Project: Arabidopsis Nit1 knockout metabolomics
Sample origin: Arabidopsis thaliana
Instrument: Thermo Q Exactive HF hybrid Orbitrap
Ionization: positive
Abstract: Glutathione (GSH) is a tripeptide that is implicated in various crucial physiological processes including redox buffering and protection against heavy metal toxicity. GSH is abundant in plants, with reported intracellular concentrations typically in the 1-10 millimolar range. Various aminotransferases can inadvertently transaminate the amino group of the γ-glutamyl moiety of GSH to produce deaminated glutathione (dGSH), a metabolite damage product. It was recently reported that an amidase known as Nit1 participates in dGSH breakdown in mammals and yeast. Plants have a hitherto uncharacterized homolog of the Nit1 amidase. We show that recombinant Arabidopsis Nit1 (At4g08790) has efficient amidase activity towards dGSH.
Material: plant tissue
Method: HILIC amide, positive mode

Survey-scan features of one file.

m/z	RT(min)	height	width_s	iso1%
457.207	5.21	4.4e6	3	24
191.143	5.21	4.3e6	3	16
208.083	5.21	2.6e6	3	9
474.234	5.21	2.2e6	3	22
370.136	5.21	2.1e6	3	12
420.223	5.21	1.8e6	4	19
558.282	5.22	8.7e6	7	31
213.037	5.22	7.7e6	4	6
272.113	5.22	7.0e6	5	13
416.138	5.22	5.0e6	3	15
254.085	5.22	4.8e6	3	16
132.048	5.22	3.4e6	3	3
209.154	5.22	3.0e6	3	11
133.101	5.22	2.9e6	3	12
520.340	5.22	1.9e6	2	26
525.364	5.22	1.5e6	5	25
137.096	5.22	1.4e6	3	-
325.089	5.22	1.1e6	4	-
162.055	5.23	5.3e6	7	-
308.134	5.23	4.3e6	7	-
252.090	5.23	2.6e6	4	14
73.065	5.23	2.2e6	3	-
85.029	5.23	1.3e6	7	-
158.027	5.24	4.5e6	12	-
166.073	5.24	1.4e6	6	-
145.050	5.25	1.8e6	6	12
127.039	5.26	2.1e6	7	-
518.325	5.26	1.3e6	3	-
97.029	5.26	1.1e6	7	-
163.060	5.26	1.1e6	8	-
117.057	5.27	8.4e6	3	10
513.133	5.27	6.5e6	3	20
177.048	5.27	6.5e6	3	8
558.191	5.27	6.1e6	3	32
319.144	5.27	4.9e6	3	18
147.055	5.27	3.3e6	3	-
99.778	5.27	2.5e6	3	-
189.048	5.27	2.5e6	3	10
381.112	5.27	2.3e6	3	23
145.052	5.27	2.0e6	2	10
132.045	5.27	1.9e6	3	5
99.781	5.27	1.5e6	3	-
144.068	5.27	1.4e6	2	-
162.037	5.27	1.3e6	3	-
129.057	5.27	1.2e6	3	-
219.059	5.27	1.2e6	3	-
155.060	5.27	1.1e6	3	-
207.059	5.27	1.1e6	3	-
368.228	5.28	4.5e6	6	21
118.065	5.28	2.5e6	11	-
351.202	5.28	1.1e6	6	11
877.194	5.28	1.1e6	3	35
96.044	5.29	3.6e6	2	-
448.182	5.29	2.1e6	4	18
202.180	5.29	1.3e6	7	-
289.092	5.29	3.1e6	6	10
383.218	5.29	2.0e6	3	19
404.195	5.29	1.7e6	6	15
175.079	5.29	1.2e6	4	-
269.102	5.29	1.2e6	4	16
207.105	5.29	1.1e6	5	-
100.076	5.30	7.9e6	7	-
324.148	5.30	4.7e6	2	15
102.128	5.30	3.6e6	5	-
193.090	5.30	1.5e6	4	-
314.181	5.30	1.4e6	13	12
252.109	5.30	1.2e6	2	-
421.131	5.30	1.2e6	2	-
96.045	5.31	5.3e6	4	7
88.076	5.31	3.1e6	11	-
394.208	5.32	1.1e6	4	23
370.136	5.32	8.8e6	3	17
110.097	5.32	1.6e6	3	-
467.119	5.32	1.5e6	3	12
169.257	5.33	7.2e6	3	5
66.116	5.33	1.9e6	5	-
190.072	5.33	1.8e6	3	-
308.124	5.33	1.3e6	5	-
346.150	5.34	5.9e6	5	17
513.121	5.34	2.8e6	2	20
170.140	5.34	2.4e6	5	-
86.136	5.34	2.3e6	5	-
520.341	5.34	2.1e6	3	29
68.130	5.34	1.7e6	5	-
225.149	5.34	1.2e6	10	-
516.172	5.35	2.4e6	3	28
170.118	5.35	2.1e6	29	12
496.340	5.35	3.5e6	3	23
287.124	5.35	3.5e6	5	14
294.098	5.35	2.9e6	4	18
181.122	5.35	1.5e6	3	11
116.071	5.35	1.3e6	8	-
464.213	5.36	6.6e6	2	23
102.128	5.36	3.6e6	6	-
239.150	5.36	1.2e6	3	-
118.032	5.37	3.7e6	1	-
518.325	5.37	2.8e6	2	32
303.105	5.37	2.2e6	4	12
76.076	5.37	1.6e6	4	-
88.051	5.37	1.5e6	3	-
